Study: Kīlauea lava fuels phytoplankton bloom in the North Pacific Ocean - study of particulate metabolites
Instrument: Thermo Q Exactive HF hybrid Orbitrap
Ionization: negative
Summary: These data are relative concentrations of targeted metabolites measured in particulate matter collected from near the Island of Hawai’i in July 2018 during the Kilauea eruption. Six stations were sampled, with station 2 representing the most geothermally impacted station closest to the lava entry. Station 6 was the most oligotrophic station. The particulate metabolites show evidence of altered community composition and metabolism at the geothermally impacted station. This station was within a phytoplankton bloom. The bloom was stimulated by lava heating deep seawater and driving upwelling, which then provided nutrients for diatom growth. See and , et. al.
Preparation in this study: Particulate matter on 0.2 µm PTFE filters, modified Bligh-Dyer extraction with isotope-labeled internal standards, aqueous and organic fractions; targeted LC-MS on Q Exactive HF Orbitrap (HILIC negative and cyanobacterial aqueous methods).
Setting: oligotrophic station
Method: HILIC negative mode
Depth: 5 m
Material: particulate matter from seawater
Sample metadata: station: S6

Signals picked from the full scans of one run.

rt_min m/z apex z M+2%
15.70 316.828 9.0e4 - -
15.70 97.205 7.1e4 - -
15.72 120.954 8.0e4 - -
15.72 212.834 6.0e4 - -
15.74 235.871 7.4e4 - -
15.75 320.828 1.3e5 - -
15.75 274.888 7.4e4 - -
15.75 191.975 5.8e4 - -
15.77 318.827 1.2e5 - -
15.77 60.979 1.1e5 - -
15.78 60.957 2.4e5 - -
15.78 314.829 8.9e4 - -
15.78 98.024 6.4e4 - -
15.80 61.003 1.3e5 - -
15.80 91.029 1.1e5 - -
15.81 138.937 3.5e5 - -
15.83 107.035 2.2e5 - -
15.84 160.892 1.1e5 - -
15.84 211.282 6.9e4 - -
15.86 234.872 3.1e5 - -
15.86 239.871 2.2e5 - -
15.86 105.935 6.8e4 - -
15.86 287.850 6.2e4 - -
15.88 242.873 1.7e5 - -
15.88 61.010 7.9e4 - -
15.88 120.954 7.2e4 - -
15.88 212.872 5.6e4 - -
15.89 162.893 1.6e5 - -
15.89 253.922 1.0e5 - -
15.89 149.962 8.9e4 - -
15.91 238.870 3.4e5 - -
15.91 159.893 1.1e5 - -
15.91 88.003 9.2e4 - -
15.91 156.894 8.9e4 - -
15.92 236.870 1.7e5 - -
15.92 61.027 1.7e5 - -
15.92 61.009 8.6e4 - -
15.92 176.932 5.8e4 - -
15.94 237.871 3.2e5 - -
15.94 164.895 7.3e4 - -
15.97 164.938 5.5e4 - -
15.98 60.957 1.5e5 - -
16.00 61.998 1.1e5 - -
16.00 120.056 9.0e4 - -
16.00 176.956 8.9e4 - -
16.00 148.112 7.5e4 - -
16.02 132.056 1.5e5 - -
16.02 88.003 7.7e4 - -
16.02 105.045 6.8e4 - -
16.02 157.051 5.8e4 - -
16.03 61.017 1.5e5 - -
16.03 60.974 1.2e5 - -
16.03 134.960 1.1e5 - -
16.05 60.974 1.3e5 - -
16.05 212.872 6.7e4 - -
16.06 109.040 3.4e5 - -
16.06 87.008 6.7e4 - -
16.08 195.905 1.4e5 - -
16.08 150.950 1.1e5 - -
16.08 117.018 7.9e4 - -
16.09 61.037 7.9e4 - -
16.09 211.282 6.9e4 - -
16.11 61.027 2.1e5 - -
16.11 174.941 6.2e4 - -
16.13 386.034 9.0e4 - -
16.14 165.019 1.0e5 - -
16.14 171.138 9.5e4 - -
16.14 135.894 5.0e4 - -
16.17 125.899 2.3e5 - -
16.17 60.974 1.2e5 - -
16.19 61.009 1.2e5 - -
16.19 91.029 1.0e5 - -
16.22 118.926 1.3e5 - -
16.22 268.899 1.0e5 - -
16.22 228.070 1.0e5 - -
16.22 156.996 9.0e4 - -
16.22 316.891 6.6e4 - -
16.23 227.701 1.2e5 - -
16.23 138.019 1.0e5 - -
16.23 129.091 9.5e4 - -
16.23 256.236 7.2e4 - -
16.25 252.921 2.1e5 - -
16.25 120.056 1.2e5 - -
16.26 176.956 6.1e4 - -
16.28 61.036 1.5e5 - -
16.28 61.003 1.3e5 - -
16.28 88.003 6.3e4 - -
16.30 227.705 7.8e4 - -
16.30 148.112 6.0e4 - -
16.31 143.915 1.3e5 - -
16.34 87.008 5.9e4 - -
16.34 111.019 5.5e4 - -
16.36 253.922 7.0e4 - -
16.37 109.941 6.7e4 - -
16.40 60.869 3.1e5 - -
16.40 89.023 8.9e4 - -
16.42 61.004 1.3e5 - -
16.42 256.236 8.9e4 - -
16.44 60.967 1.3e5 - -
16.44 61.017 1.0e5 - -
16.47 98.024 8.2e4 - -
16.48 61.009 1.1e5 - -
16.48 254.919 1.1e5 - -
16.50 214.080 2.4e5 - -
16.50 136.891 1.4e5 - -
16.51 114.933 2.3e5 - -
16.51 132.056 1.6e5 - -
16.53 156.000 1.7e5 - -
16.55 91.029 1.2e5 - -
16.58 61.009 8.1e4 - -
16.58 165.019 6.7e4 - -
16.58 109.941 6.5e4 - -
16.59 107.035 3.3e5 - -
16.59 214.080 2.3e5 - -
16.59 109.040 2.2e5 - -
16.59 60.974 1.2e5 - -
16.59 61.010 1.2e5 - -
16.59 253.922 7.7e4 - -
16.62 129.055 7.5e4 - -
16.64 125.899 2.6e5 - -
16.64 96.976 9.0e4 - -
16.64 174.940 8.3e4 - -
16.64 171.138 7.8e4 - -
16.67 99.925 3.2e5 - -
16.67 60.974 9.7e4 - -
16.68 108.936 6.4e4 - -
16.70 60.980 1.0e5 - -
16.70 208.950 8.4e4 - -
16.71 140.965 8.1e4 - -
16.71 212.834 6.9e4 - -
16.75 109.040 2.3e5 - -
16.75 199.170 6.4e4 - -
16.76 60.870 3.6e5 - -
16.79 60.967 1.5e5 - -
16.81 118.941 7.0e4 - -
16.82 125.899 2.8e5 - -
16.82 227.696 1.3e5 - -
16.82 154.905 6.0e4 - -
16.84 227.700 1.1e5 - -
16.88 61.036 1.6e5 - -
16.90 94.963 9.3e4 - -
16.92 156.996 7.6e4 - -
16.95 60.957 1.3e5 - -
16.96 61.027 1.9e5 - -
16.96 61.017 1.1e5 - -
16.96 135.982 9.5e4 - -
16.98 60.967 1.4e5 - -
16.99 108.936 7.3e4 - -
16.99 190.918 5.1e4 - -
17.01 61.010 1.1e5 - -
17.01 60.974 1.1e5 - -
17.01 154.905 5.2e4 - -
17.02 348.870 3.3e5 - -
17.02 560.876 9.7e4 - -
17.02 207.953 7.8e4 - -
17.02 212.872 6.7e4 - -
17.02 148.112 6.0e4 - -
17.04 61.004 9.1e4 - -
17.05 212.834 8.4e4 - -
17.07 157.012 5.6e4 - -
17.08 214.081 2.5e5 - -
17.08 60.957 1.9e5 - -
17.08 132.867 9.7e4 - -
17.08 87.008 7.2e4 - -
17.10 121.051 1.1e5 - -
17.13 162.976 6.2e4 - -
17.15 253.922 6.4e4 - -
17.16 60.870 3.5e5 - -
17.18 150.950 6.8e4 - -
17.19 350.868 6.5e4 - -
17.22 132.056 2.4e5 - -
17.22 98.024 7.8e4 - -
17.24 61.036 1.7e5 - -
17.25 140.965 1.1e5 - -
17.27 138.913 5.5e4 - -
17.27 195.931 5.0e4 - -
17.29 227.697 1.3e5 - -
17.29 228.070 8.9e4 - -
17.30 60.967 1.3e5 - -
17.32 211.282 5.8e4 - -
17.35 61.017 1.9e5 - -
17.35 165.019 1.4e5 - -
17.35 196.928 9.5e4 - -
17.35 60.974 9.0e4 - -
17.35 79.956 8.3e4 - -
17.35 61.006 8.0e4 - -
17.36 209.009 2.7e5 - -
17.38 118.040 1.3e5 - -
17.38 171.138 9.8e4 - -
17.38 208.950 7.0e4 - -
17.38 118.932 5.9e4 - -
17.41 131.035 1.1e5 - -
17.42 109.040 3.6e5 - -
17.42 91.029 2.0e5 - -
17.42 68.013 1.8e5 - -
17.42 148.051 1.6e5 - -
17.42 145.051 1.6e5 - -
17.42 82.029 1.4e5 - -
17.42 92.024 1.4e5 - -
17.42 122.035 8.3e4 - -
17.42 89.023 8.1e4 - -
17.42 86.024 7.3e4 - -
17.44 136.891 1.7e5 - -
17.44 216.853 1.4e5 - -
17.44 134.960 1.2e5 - -
17.44 101.023 9.6e4 - -
17.45 118.926 2.5e5 - -
17.45 214.081 2.3e5 - -
17.45 195.905 2.1e5 - -
17.45 143.915 1.7e5 - -
17.45 316.890 1.3e5 - -
17.45 192.911 8.0e4 - -
17.47 134.035 1.2e5 - -
17.47 120.056 1.1e5 - -
17.47 157.051 9.3e4 - -
17.47 138.019 7.9e4 - -
17.49 150.959 1.2e5 - -
17.49 100.925 5.7e4 - -
17.50 270.066 1.1e5 - -
17.50 61.009 9.7e4 - -
17.53 60.967 1.9e5 - -
17.53 117.018 6.0e4 - -
17.55 213.074 3.1e5 - -
17.55 268.899 9.2e4 - -
17.56 60.980 9.2e4 - -
17.58 214.080 2.7e5 - -
17.58 264.943 6.9e4 - -
17.58 87.008 6.2e4 - -
17.59 61.027 2.0e5 - -
17.59 60.975 9.6e4 - -
17.59 162.976 8.8e4 - -
17.61 208.949 8.5e4 - -
17.62 98.965 1.7e5 - -
17.62 61.010 1.2e5 - -
17.62 120.954 8.3e4 - -
17.64 214.832 8.6e4 - -
17.64 171.138 7.9e4 - -
17.64 79.956 5.8e4 - -
17.65 130.983 1.5e5 - -
17.65 283.629 9.2e4 - -
17.65 121.051 6.5e4 - -
17.67 228.070 1.2e5 - -
17.67 207.953 1.0e5 - -
17.69 249.970 1.1e5 - -
17.72 117.018 7.5e4 - -
17.73 150.950 9.2e4 - -
17.73 98.024 8.5e4 - -
17.75 61.005 1.4e5 - -
17.75 138.019 7.8e4 - -
17.76 60.957 1.8e5 - -
17.78 61.027 2.2e5 - -
17.78 164.939 7.6e4 - -
17.79 132.056 2.7e5 - -
17.79 118.040 2.5e5 - -
17.79 120.056 2.3e5 - -
17.79 91.029 1.8e5 - -
17.79 121.051 1.7e5 - -
17.79 227.693 1.3e5 - -
17.81 214.081 2.5e5 - -
17.81 96.976 1.0e5 - -
17.81 148.112 6.5e4 - -
17.81 222.930 6.3e4 - -
17.82 108.936 8.7e4 - -
17.84 60.948 1.4e5 - -
17.85 173.104 1.6e5 - -
17.85 112.985 7.3e4 - -
17.87 174.940 1.1e5 - -
17.89 150.950 6.4e4 - -
17.90 60.980 1.3e5 - -
17.90 283.630 7.4e4 - -
17.90 89.023 7.4e4 - -
17.92 227.690 1.1e5 - -
17.96 60.957 2.5e5 - -
17.96 98.955 2.4e5 - -
17.96 60.974 8.2e4 - -
17.98 114.935 3.7e5 - -
17.98 135.982 8.2e4 - -
17.99 98.024 8.0e4 - -
17.99 268.899 7.9e4 - -
17.99 138.913 6.6e4 - -
18.01 190.918 6.0e4 - -
18.02 164.934 6.7e4 - -
18.04 98.955 3.0e5 - -
18.04 60.974 1.2e5 - -
18.05 117.018 7.3e4 - -
18.07 98.965 1.1e5 - -
18.07 264.943 8.6e4 - -
18.09 227.692 1.2e5 - -
18.12 108.936 1.1e5 - -
18.12 164.939 8.1e4 - -
18.12 212.834 7.4e4 - -
18.16 60.957 1.7e5 - -
18.18 210.908 6.8e4 - -
18.19 256.236 8.7e4 - -
18.19 82.029 8.5e4 - -
18.21 132.056 2.0e5 - -
18.21 120.056 1.1e5 - -
18.21 98.024 7.6e4 - -
18.22 61.027 1.6e5 - -
18.27 150.950 6.1e4 - -
18.27 148.112 5.8e4 - -
18.29 114.935 3.0e5 - -
18.29 60.967 1.8e5 - -
18.29 138.937 6.1e4 - -
18.30 61.005 1.0e5 - -
18.30 165.019 5.1e4 - -
18.32 138.019 8.1e4 - -
18.32 283.629 7.7e4 - -
18.32 89.023 7.4e4 - -
18.35 98.966 1.4e5 - -
18.35 129.055 6.9e4 - -
18.36 214.081 2.7e5 - -
18.36 61.017 1.8e5 - -
18.36 60.948 1.8e5 - -
18.36 311.398 7.4e4 - -
18.38 60.978 8.7e4 - -
18.39 95.024 5.7e4 - -
18.39 107.933 5.0e4 - -
18.41 148.112 6.7e4 - -
18.42 109.040 3.3e5 - -
18.42 92.024 1.3e5 - -
18.42 148.051 1.1e5 - -
18.42 327.875 5.1e4 - -
18.44 98.965 1.0e5 - -
18.44 98.024 9.1e4 - -
18.44 61.008 8.7e4 - -
18.44 162.976 7.4e4 - -
18.46 114.935 3.0e5 - -
18.46 135.982 1.0e5 - -
18.47 218.970 7.5e4 - -
18.47 143.915 5.7e4 - -
18.49 256.236 5.7e4 - -
18.53 61.027 1.8e5 - -
18.53 157.012 6.1e4 - -
18.56 270.066 9.9e4 - -
18.56 133.017 5.5e4 - -
18.58 109.941 6.6e4 - -
18.58 284.268 4.7e4 - -
18.59 108.936 1.1e5 - -
18.59 129.055 5.0e4 - -
18.61 140.965 1.2e5 - -
18.61 249.970 1.1e5 - -
18.61 121.051 1.1e5 - -
18.64 136.051 8.6e4 - -
18.66 61.010 1.2e5 - -
18.66 61.009 1.0e5 - -
18.66 152.917 5.7e4 - -
18.69 98.966 1.4e5 - -
18.69 193.973 6.4e4 - -
18.70 207.953 1.1e5 - -
18.72 114.935 3.5e5 - -
18.72 214.081 1.9e5 - -
18.72 60.947 1.6e5 - -
18.72 190.918 7.6e4 - -
18.73 228.070 8.2e4 - -
18.75 227.687 1.1e5 - -
18.75 129.055 7.2e4 - -
18.75 89.023 6.5e4 - -
18.75 263.912 6.3e4 - -
18.76 264.943 8.4e4 - -
18.76 212.834 8.0e4 - -
18.78 61.003 2.5e5 - -
18.79 212.872 6.7e4 - -
18.79 109.941 6.5e4 - -
18.81 184.937 9.1e4 - -
18.82 61.017 1.4e5 - -
18.82 156.000 1.4e5 - -
18.82 129.091 1.1e5 - -
18.82 162.976 9.8e4 - -
18.82 60.978 9.4e4 - -
18.82 112.985 6.2e4 - -
18.84 227.690 1.4e5 - -
18.84 87.008 8.2e4 - -
18.89 78.958 1.3e5 - -
18.89 311.897 7.6e4 - -
18.89 283.630 7.2e4 - -
18.90 227.685 1.1e5 - -
18.92 118.941 1.8e5 - -
18.92 138.931 6.0e4 - -
18.93 158.925 1.9e5 - -
18.93 228.070 8.5e4 - -
18.93 134.960 7.3e4 - -
18.93 348.881 5.1e4 - -
18.95 171.138 7.5e4 - -
18.96 109.941 6.3e4 - -
18.98 64.000 1.0e5 - -
18.99 114.935 3.3e5 - -
18.99 117.018 7.3e4 - -
19.01 310.898 8.2e4 - -
19.03 61.004 1.2e5 - -
19.03 237.124 7.7e4 - -
19.03 107.933 6.6e4 - -
19.04 60.967 1.6e5 - -
19.06 222.930 9.6e4 - -
19.06 251.921 8.9e4 - -
19.06 212.834 8.1e4 - -
19.07 60.956 1.7e5 - -
19.10 96.976 8.5e4 - -
19.10 138.019 8.0e4 - -
19.10 172.976 7.0e4 - -
